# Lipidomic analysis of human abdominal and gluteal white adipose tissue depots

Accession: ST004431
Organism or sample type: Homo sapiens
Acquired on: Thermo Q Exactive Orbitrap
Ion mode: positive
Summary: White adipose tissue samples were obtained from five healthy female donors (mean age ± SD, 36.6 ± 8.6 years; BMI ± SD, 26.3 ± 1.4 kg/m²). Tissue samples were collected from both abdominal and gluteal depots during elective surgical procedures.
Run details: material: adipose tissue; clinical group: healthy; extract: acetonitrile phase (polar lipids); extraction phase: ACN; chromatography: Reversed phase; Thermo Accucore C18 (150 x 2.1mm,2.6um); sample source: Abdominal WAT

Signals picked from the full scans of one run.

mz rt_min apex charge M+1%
638.573 19.76 5.9e4 - -
335.221 19.76 5.3e4 - -
532.440 19.76 5.1e4 - -
504.860 19.80 6.9e4 - -
362.291 19.80 6.3e4 - -
325.238 19.80 5.7e4 - -
549.489 19.80 4.7e4 - -
841.669 19.84 2.1e5 1 54
295.212 19.84 6.0e4 - -
470.334 19.84 5.8e4 - -
408.231 19.84 5.5e4 - -
426.219 19.84 4.8e4 - -
893.700 19.89 3.1e5 1 77
929.757 19.89 7.1e4 - -
894.811 19.89 6.7e4 - -
507.861 19.89 6.3e4 - -
724.610 19.89 6.0e4 - -
479.107 19.89 5.6e4 - -
541.451 19.93 6.0e4 - -
845.801 19.93 5.4e4 - -
421.890 19.93 5.4e4 - -
476.330 19.98 6.3e4 - -
635.880 19.98 6.0e4 - -
459.303 20.02 6.6e4 - -
908.792 20.02 6.3e4 - -
701.257 20.02 6.2e4 - -
648.464 20.02 5.8e4 - -
687.203 20.02 5.2e4 - -
896.798 20.11 5.4e4 - -
522.386 20.15 5.6e4 - -
672.526 20.15 4.9e4 - -
453.167 20.15 4.9e4 - -
402.825 20.20 5.3e4 - -
325.201 20.24 5.4e4 - -
808.740 20.29 4.4e5 - -
737.556 20.29 4.1e5 1 45
813.696 20.29 3.7e5 - -
860.772 20.29 2.4e5 1 64
865.727 20.29 2.1e5 1 56
732.601 20.29 2.1e5 1 48
371.886 20.29 4.5e4 - -
400.828 20.33 6.0e4 - -
855.830 20.33 6.0e4 - -
358.855 20.33 5.8e4 - -
396.908 20.33 4.9e4 - -
289.178 20.33 4.8e4 - -
504.861 20.38 5.1e4 - -
614.574 20.38 4.7e4 - -
834.756 20.42 3.4e5 1 54
839.711 20.42 2.6e5 1 60
924.803 20.42 1.2e5 1 66
929.759 20.42 1.1e5 1 66
267.159 20.46 5.8e4 - -
659.516 20.46 5.1e4 - -
782.725 20.51 3.5e5 1 52
787.680 20.51 2.9e5 1 61
814.699 20.51 2.1e5 - -
899.792 20.51 8.6e4 - -
263.165 20.51 4.8e4 - -
809.744 20.55 2.4e5 - -
558.510 20.55 5.8e4 - -
478.179 20.60 5.9e4 - -
774.276 20.60 5.1e4 - -
752.792 20.60 4.8e4 - -
319.225 20.64 5.9e4 - -
837.738 20.64 5.0e4 - -
333.335 20.64 4.8e4 - -
869.700 20.69 4.8e5 1 60
921.732 20.69 4.7e5 1 65
928.834 20.69 2.0e5 1 55
439.316 20.69 5.7e4 - -
710.630 20.69 5.6e4 - -
549.488 20.73 6.9e4 - -
615.580 20.73 6.4e4 - -
476.331 20.73 6.3e4 - -
709.517 20.73 5.1e4 - -
648.464 20.77 6.5e4 - -
522.386 20.77 6.3e4 - -
356.389 20.77 5.0e4 - -
903.818 20.82 3.1e5 1 36
926.818 20.82 1.2e5 1 73
373.296 20.82 6.5e4 - -
637.470 20.82 6.3e4 - -
593.599 20.82 6.0e4 - -
296.231 20.82 5.4e4 - -
504.860 20.82 4.8e4 - -
843.685 20.86 3.8e5 1 52
769.527 20.86 2.6e5 1 44
764.573 20.86 1.4e5 - -
931.773 20.86 9.7e4 - -
635.881 20.86 7.6e4 - -
724.610 20.86 5.5e4 - -
335.221 20.86 5.3e4 - -
306.243 20.91 6.8e4 - -
688.523 20.91 5.8e4 - -
295.213 20.91 5.7e4 - -
730.585 20.95 4.3e5 1 48
713.558 20.95 1.6e5 - -
371.327 20.95 6.6e4 - -
267.232 20.95 5.4e4 - -
261.093 20.95 4.9e4 - -
459.303 21.00 6.8e4 - -
523.473 21.00 6.2e4 - -
415.106 21.00 5.4e4 - -
325.201 21.00 4.8e4 - -
888.803 21.04 1.7e5 1 62
514.877 21.04 7.9e4 - -
376.307 21.04 6.0e4 - -
752.792 21.04 5.8e4 - -
372.167 21.04 5.4e4 - -
436.858 21.04 5.3e4 - -
701.256 21.04 5.1e4 - -
263.165 21.04 4.8e4 - -
817.670 21.09 1.2e5 - -
893.758 21.09 1.2e5 - -
896.798 21.09 7.1e4 - -
290.867 21.13 5.7e4 - -
531.409 21.17 6.2e4 - -
457.275 21.17 5.4e4 - -
369.264 21.17 4.9e4 - -
862.787 21.22 4.3e5 1 52
867.743 21.22 3.6e5 1 59
855.829 21.22 5.9e4 - -
481.285 21.22 4.9e4 - -
619.354 21.26 6.5e4 - -
714.471 21.26 6.4e4 - -
575.849 21.26 6.1e4 - -
450.359 21.26 5.4e4 - -
709.518 21.31 4.7e4 - -
532.883 21.31 4.7e4 - -
408.919 21.35 5.6e4 - -
582.864 21.35 5.5e4 - -
359.205 21.35 5.4e4 - -
468.816 21.35 5.4e4 - -
421.889 21.40 5.5e4 - -
836.772 21.44 3.9e5 1 64
841.727 21.44 3.1e5 1 61
427.246 21.48 6.3e4 - -
593.443 21.48 6.0e4 - -
328.257 21.48 5.4e4 - -
333.335 21.53 5.3e4 - -
923.748 21.57 4.3e5 1 60
930.850 21.57 1.7e5 - -
816.571 21.57 5.1e4 - -
810.755 21.62 4.3e5 1 53
928.835 21.62 1.7e5 1 67
933.791 21.62 1.3e5 1 60
815.711 21.66 3.3e5 1 54
655.572 21.66 6.9e4 - -
688.523 21.66 6.2e4 - -
378.901 21.71 9.3e4 - -
845.801 21.71 5.8e4 - -
363.172 21.71 5.5e4 - -
905.834 21.75 3.1e5 1 36
541.452 21.75 6.7e4 - -
696.579 21.75 6.4e4 - -
894.809 21.75 6.0e4 - -
714.470 21.75 5.6e4 - -
577.520 21.80 1.1e5 - -
726.625 21.80 7.0e4 - -
383.316 21.80 5.8e4 - -
426.219 21.80 5.7e4 - -
303.159 21.80 5.4e4 - -
369.429 21.84 5.8e4 - -
315.179 21.84 5.4e4 - -
264.929 21.84 4.9e4 - -
871.716 21.93 4.0e5 1 57
446.889 21.93 1.1e5 - -
326.233 21.93 5.4e4 - -
381.226 21.93 5.2e4 - -
402.358 21.97 5.3e4 - -
486.379 21.97 5.3e4 - -
518.407 22.06 4.9e4 - -
638.573 22.11 6.5e4 - -
614.573 22.11 6.0e4 - -
864.803 22.15 1.5e5 - -
869.758 22.15 1.2e5 - -
845.701 22.15 1.0e5 - -
267.232 22.15 5.7e4 - -
461.328 22.19 6.5e4 - -
251.164 22.24 6.6e4 - -
642.533 22.24 5.5e4 - -
890.819 22.28 1.3e5 1 66
895.775 22.28 1.2e5 - -
356.289 22.28 6.8e4 - -
376.307 22.28 6.1e4 - -
328.257 22.28 5.1e4 - -
787.843 22.33 9.4e4 - -
888.767 22.33 5.5e4 - -
420.969 22.33 5.1e4 - -
838.788 22.37 1.7e5 1 48
843.743 22.37 1.3e5 1 63
417.302 22.37 5.5e4 - -
904.762 22.37 5.3e4 - -
845.801 22.42 5.9e4 - -
362.291 22.42 5.8e4 - -
450.359 22.42 5.8e4 - -
865.807 22.46 8.9e4 - -
303.159 22.46 5.2e4 - -
593.443 22.46 4.9e4 - -
